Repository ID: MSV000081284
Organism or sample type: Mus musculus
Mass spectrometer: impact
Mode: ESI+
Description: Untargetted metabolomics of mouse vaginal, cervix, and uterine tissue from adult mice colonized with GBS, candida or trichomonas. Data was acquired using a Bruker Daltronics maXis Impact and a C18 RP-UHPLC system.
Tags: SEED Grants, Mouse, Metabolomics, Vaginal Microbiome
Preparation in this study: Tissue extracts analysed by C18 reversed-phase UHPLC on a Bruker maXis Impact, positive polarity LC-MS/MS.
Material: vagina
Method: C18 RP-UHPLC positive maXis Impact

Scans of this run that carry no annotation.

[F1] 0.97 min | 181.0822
mz,intensity
113.964,128
133.979,120
136.955,95
140.959,130
142.985,181
156.972,105
158.970,422
170.964,133
174.984,389
176.979,999

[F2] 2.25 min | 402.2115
mz,intensity
81.071,64
102.092,64
123.115,173
145.048,276
202.106,999
402.213,138

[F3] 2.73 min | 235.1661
mz,intensity
99.987,361
102.091,732
123.116,372
191.941,312
193.945,331
194.944,432
198.926,533
216.942,999

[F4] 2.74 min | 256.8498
mz,intensity
81.072,287
102.092,999
123.116,376
145.049,204
202.106,325
234.949,758
236.946,217
248.940,235
252.954,351
254.954,251

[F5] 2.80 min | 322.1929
mz,intensity
81.072,305
84.083,215
99.046,243
102.091,999
123.117,593
193.140,120
202.105,539
203.054,461
260.113,786
302.196,221

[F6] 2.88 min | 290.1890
mz,intensity
81.072,113
84.083,105
99.046,81
101.022,105
102.092,655
123.117,353
145.050,755
162.077,84
202.106,999
228.120,73

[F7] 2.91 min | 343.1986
mz,intensity
81.072,58
99.044,88
123.118,248
145.049,560
146.052,51
202.106,999
203.107,97
228.122,87
324.214,60
331.213,67

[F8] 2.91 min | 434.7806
mz,intensity
102.092,366
123.115,219
145.048,179
202.106,999
203.111,133
228.122,105
284.185,127
324.213,116
368.878,130
378.873,94

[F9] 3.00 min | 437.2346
mz,intensity
110.072,89
120.081,83
123.114,67
232.935,47
368.885,112
378.872,117
388.182,52
396.879,71
397.880,46
437.235,999

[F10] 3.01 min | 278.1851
mz,intensity
123.116,149
145.049,110
149.023,130
159.064,103
202.107,228
216.939,173
234.950,999
235.950,144
236.948,123
252.961,365

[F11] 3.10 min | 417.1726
mz,intensity
102.092,23
123.116,32
145.048,37
202.108,117
299.906,34
329.898,31
368.886,25
373.859,26
381.867,22
417.172,999

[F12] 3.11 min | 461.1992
mz,intensity
120.082,15
378.851,13
459.183,264
461.199,999

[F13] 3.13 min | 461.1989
mz,intensity
213.071,23
459.184,461
461.199,999

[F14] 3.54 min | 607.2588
mz,intensity
511.183,52
607.255,999

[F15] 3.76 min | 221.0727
mz,intensity
84.961,77
131.059,130
132.068,457
147.054,303
148.063,457
158.967,85
176.980,557
180.034,999
181.037,111
194.989,243

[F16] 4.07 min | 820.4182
mz,intensity
120.081,806
129.103,274
171.112,324
185.164,546
199.106,290
213.158,312
221.112,250
300.155,152
318.164,999
319.164,135

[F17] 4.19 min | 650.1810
mz,intensity
110.071,96
129.104,68
518.146,77
531.142,76
546.143,76
591.169,263
619.161,167
620.170,62
648.185,73
650.183,999

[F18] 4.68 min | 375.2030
mz,intensity
134.058,43
135.065,57
145.047,34
290.898,35
308.905,69
312.907,37
330.922,27
354.881,36
373.189,120
375.203,999

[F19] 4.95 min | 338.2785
mz,intensity
116.071,36
140.071,25
142.086,67
154.133,66
166.132,65
226.153,578
227.156,55
308.911,42
331.211,39
338.279,999

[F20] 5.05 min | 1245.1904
mz,intensity
120.080,418
258.144,805
270.107,225
355.125,281
426.234,286
549.197,304
567.204,999
568.206,290
812.416,221
1039.542,219

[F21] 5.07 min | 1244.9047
mz,intensity
120.081,431
258.144,719
270.105,214
355.122,255
385.131,203
426.233,280
549.195,236
567.204,999
568.211,289
698.243,201

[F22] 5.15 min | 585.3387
mz,intensity
123.116,250
155.065,68
159.065,124
216.122,999
217.127,143
242.136,107
324.213,88
371.217,280
558.013,175
585.339,291

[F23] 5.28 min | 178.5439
mz,intensity
70.982,76
91.055,167
105.036,151
152.061,999
152.954,124
153.070,772
158.971,105
174.983,139
176.980,350

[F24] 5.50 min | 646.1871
mz,intensity
586.151,64
587.171,133
615.160,96
617.179,71
619.162,125
620.165,93
631.162,67
644.013,228
644.189,74
646.186,999

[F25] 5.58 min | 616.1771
mz,intensity
555.171,21
557.163,290
558.167,113
559.168,20
614.181,64
616.177,999

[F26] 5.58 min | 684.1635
mz,intensity
498.150,75
521.139,496
522.143,211
594.170,458
595.173,210
612.185,90
646.153,77
656.169,999
657.172,460
658.177,104

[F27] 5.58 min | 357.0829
mz,intensity
97.967,417
115.978,423
151.999,245
262.912,243
263.914,218
290.898,273
325.071,258
329.060,419
337.072,999
346.075,249

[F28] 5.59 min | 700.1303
mz,intensity
654.122,57
660.168,49
663.129,79
670.143,58
672.135,999
673.138,309
674.142,122
690.145,846
691.149,404
692.150,70

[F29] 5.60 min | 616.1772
mz,intensity
555.169,22
557.164,328
558.166,121
559.169,23
614.182,66
616.178,999

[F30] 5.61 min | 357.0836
mz,intensity
97.968,400
115.979,225
133.988,265
152.000,107
325.072,170
328.067,133
329.059,184
336.075,154
337.072,999
346.076,208
